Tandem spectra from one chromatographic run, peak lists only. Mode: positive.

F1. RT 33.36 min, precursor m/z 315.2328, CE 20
          ProductMz  relative abundance
=======================================
            91.0543                1000
           149.0251                 467

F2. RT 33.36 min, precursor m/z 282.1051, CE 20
          ProductMz  relative abundance
=======================================
            73.0289                1000
           282.1022                 776

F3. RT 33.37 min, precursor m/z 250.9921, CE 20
          ProductMz  relative abundance
=======================================
           196.9664                 537
           223.9762                1000
           241.9875                 670
           250.9886                 422

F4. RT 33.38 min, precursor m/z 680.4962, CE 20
          ProductMz  relative abundance
=======================================
           607.3912                 193
           608.3964                  97
           663.4543                1000
           664.4579                 471
           665.4581                  91

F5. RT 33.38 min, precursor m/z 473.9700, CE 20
          ProductMz  relative abundance
=======================================
           464.9526                1000

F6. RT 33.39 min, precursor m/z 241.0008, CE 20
          ProductMz  relative abundance
=======================================
           160.0991                1000

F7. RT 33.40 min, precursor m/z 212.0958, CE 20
          ProductMz  relative abundance
=======================================
            89.0599                 551
           212.0957                1000

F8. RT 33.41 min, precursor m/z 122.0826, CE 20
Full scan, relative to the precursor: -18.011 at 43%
          ProductMz  relative abundance
=======================================
           122.0970                1000

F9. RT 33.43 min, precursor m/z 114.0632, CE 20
          ProductMz  relative abundance
=======================================
            70.0655                1000
           114.0668                 912

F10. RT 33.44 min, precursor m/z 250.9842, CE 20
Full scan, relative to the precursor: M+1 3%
          ProductMz  relative abundance
=======================================
           196.9655                 477
           223.9764                1000
           241.9886                 988

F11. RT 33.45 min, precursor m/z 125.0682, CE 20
          ProductMz  relative abundance
=======================================
           108.0453                 714
           125.0716                1000

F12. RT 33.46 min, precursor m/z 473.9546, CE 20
          ProductMz  relative abundance
=======================================
           473.9611                1000

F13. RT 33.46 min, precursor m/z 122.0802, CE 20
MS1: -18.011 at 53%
          ProductMz  relative abundance
=======================================
           122.0978                1000

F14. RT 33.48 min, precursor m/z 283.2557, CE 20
          ProductMz  relative abundance
=======================================
            73.0289                1000

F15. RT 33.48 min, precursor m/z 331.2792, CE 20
          ProductMz  relative abundance
=======================================
            91.0545                1000
           149.0243                 335

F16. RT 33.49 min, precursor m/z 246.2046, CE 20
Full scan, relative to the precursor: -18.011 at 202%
          ProductMz  relative abundance
=======================================
           246.2063                1000

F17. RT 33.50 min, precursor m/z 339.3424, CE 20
          ProductMz  relative abundance
=======================================
            90.0554                1000

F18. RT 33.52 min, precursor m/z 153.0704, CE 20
          ProductMz  relative abundance
=======================================
            95.0604                1000

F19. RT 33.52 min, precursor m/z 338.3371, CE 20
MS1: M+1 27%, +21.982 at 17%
          ProductMz  relative abundance
=======================================
            90.0550                1000
           338.3404                 843

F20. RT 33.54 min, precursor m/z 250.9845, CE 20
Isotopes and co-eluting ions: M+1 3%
          ProductMz  relative abundance
=======================================
           196.9655                 718
           223.9769                 826
           241.9874                1000
           250.9875                 539

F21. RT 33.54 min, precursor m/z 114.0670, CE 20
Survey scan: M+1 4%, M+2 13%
          ProductMz  relative abundance
=======================================
            70.0650                1000
           114.0667                 581

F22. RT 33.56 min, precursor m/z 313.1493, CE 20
          ProductMz  relative abundance
=======================================
            91.0541                1000
           149.0244                 427
           279.2299                 282
           311.1971                 227

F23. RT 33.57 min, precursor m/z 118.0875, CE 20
          ProductMz  relative abundance
=======================================
            70.0654                 153
            72.0807                1000

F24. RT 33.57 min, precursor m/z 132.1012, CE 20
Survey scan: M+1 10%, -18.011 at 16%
          ProductMz  relative abundance
=======================================
            86.0966                1000

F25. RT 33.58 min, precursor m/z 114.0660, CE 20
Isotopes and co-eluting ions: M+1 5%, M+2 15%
          ProductMz  relative abundance
=======================================
            70.0655                 810
           114.0668                1000

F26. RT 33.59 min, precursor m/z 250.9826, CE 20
          ProductMz  relative abundance
=======================================
           196.9659                 653
           223.9772                 943
           241.9874                1000

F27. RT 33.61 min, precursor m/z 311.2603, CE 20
          ProductMz  relative abundance
=======================================
            91.0541                1000

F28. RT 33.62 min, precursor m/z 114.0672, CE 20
          ProductMz  relative abundance
=======================================
            70.0653                 898
           114.0663                1000

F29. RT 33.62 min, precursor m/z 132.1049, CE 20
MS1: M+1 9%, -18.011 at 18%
          ProductMz  relative abundance
=======================================
            86.0969                1000
            89.0698                 216

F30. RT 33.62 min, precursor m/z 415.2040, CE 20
          ProductMz  relative abundance
=======================================
           119.0857                1000

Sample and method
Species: Homo sapiens
Mass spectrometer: Bruker Impact II QqTOF
Sample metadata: clinical group: compensated NAFLD-related cirrhosis; method: HILIC; SeQuant ZIC-pHILIC Column; Bruker Impact II QqTOF; material: serum; chromatography: HILIC; SeQuant ZIC-pHILIC Column
Project: Cirrhosis-related metabolomics study
Accession: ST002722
